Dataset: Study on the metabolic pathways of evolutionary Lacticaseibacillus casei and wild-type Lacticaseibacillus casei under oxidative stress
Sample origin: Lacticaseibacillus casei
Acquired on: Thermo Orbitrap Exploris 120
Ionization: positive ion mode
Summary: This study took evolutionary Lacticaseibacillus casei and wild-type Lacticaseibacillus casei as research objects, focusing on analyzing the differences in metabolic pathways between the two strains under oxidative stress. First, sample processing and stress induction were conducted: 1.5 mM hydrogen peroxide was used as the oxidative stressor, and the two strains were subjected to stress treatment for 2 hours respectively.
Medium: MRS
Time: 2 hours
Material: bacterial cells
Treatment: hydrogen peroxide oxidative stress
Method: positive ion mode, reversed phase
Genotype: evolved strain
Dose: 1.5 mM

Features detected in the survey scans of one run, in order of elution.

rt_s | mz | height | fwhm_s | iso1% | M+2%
60 | 501.2304 | 4.1e6 | 4 | 28 | -
60 | 491.7570 | 2.8e6 | 3 | 56 | -
60 | 408.1978 | 2.5e6 | 6 | - | -
60 | 284.1605 | 2.2e6 | 4 | 17 | -
60 | 326.1235 | 5.2e6 | 3 | 24 | -
60 | 526.2623 | 5.0e6 | 2 | 23 | -
60 | 328.5081 | 2.5e6 | 3 | 32 | -
61 | 491.2099 | 3.9e6 | 3 | 24 | -
61 | 231.6314 | 2.6e6 | 3 | - | -
61 | 472.2040 | 8.6e6 | 2 | 24 | 6
61 | 345.1769 | 9.2e6 | 3 | 13 | -
61 | 262.1397 | 7.9e6 | 2 | 12 | -
61 | 212.1029 | 5.1e6 | 2 | 12 | -
61 | 328.1738 | 4.9e6 | 4 | - | -
61 | 188.1211 | 3.5e6 | 2 | - | -
61 | 180.1362 | 3.0e6 | 2 | - | -
61 | 90.5069 | 2.7e6 | 7 | - | -
61 | 99.5122 | 2.3e6 | 5 | - | -
62 | 269.1608 | 6.4e6 | 2 | 11 | -
62 | 289.1507 | 5.8e6 | 2 | 11 | -
62 | 405.1980 | 4.7e6 | 2 | 21 | -
62 | 107.5993 | 3.7e6 | 2 | - | -
62 | 242.9824 | 3.3e6 | 10 | - | -
62 | 462.2196 | 2.4e6 | 2 | - | -
62 | 190.0709 | 2.4e6 | 3 | - | -
62 | 362.1558 | 2.1e6 | 2 | - | -
62 | 362.0862 | 2.9e6 | 3 | - | -
62 | 110.0200 | 5.7e6 | 6 | - | -
62 | 171.1128 | 4.1e6 | 2 | - | -
62 | 111.0202 | 3.2e6 | 6 | - | -
62 | 184.6180 | 3.0e6 | 3 | - | -
62 | 261.0903 | 2.9e6 | 2 | - | -
62 | 252.1322 | 2.7e6 | 2 | 25 | -
62 | 519.2048 | 2.1e6 | 2 | - | -
62 | 236.1498 | 1.4e7 | 3 | 23 | -
62 | 303.1663 | 7.8e6 | 2 | 13 | -
62 | 451.7112 | 7.0e6 | 2 | 41 | -
62 | 517.2252 | 3.4e6 | 4 | - | -
62 | 442.1642 | 2.4e6 | 2 | - | -
62 | 223.6340 | 2.2e6 | 3 | - | -
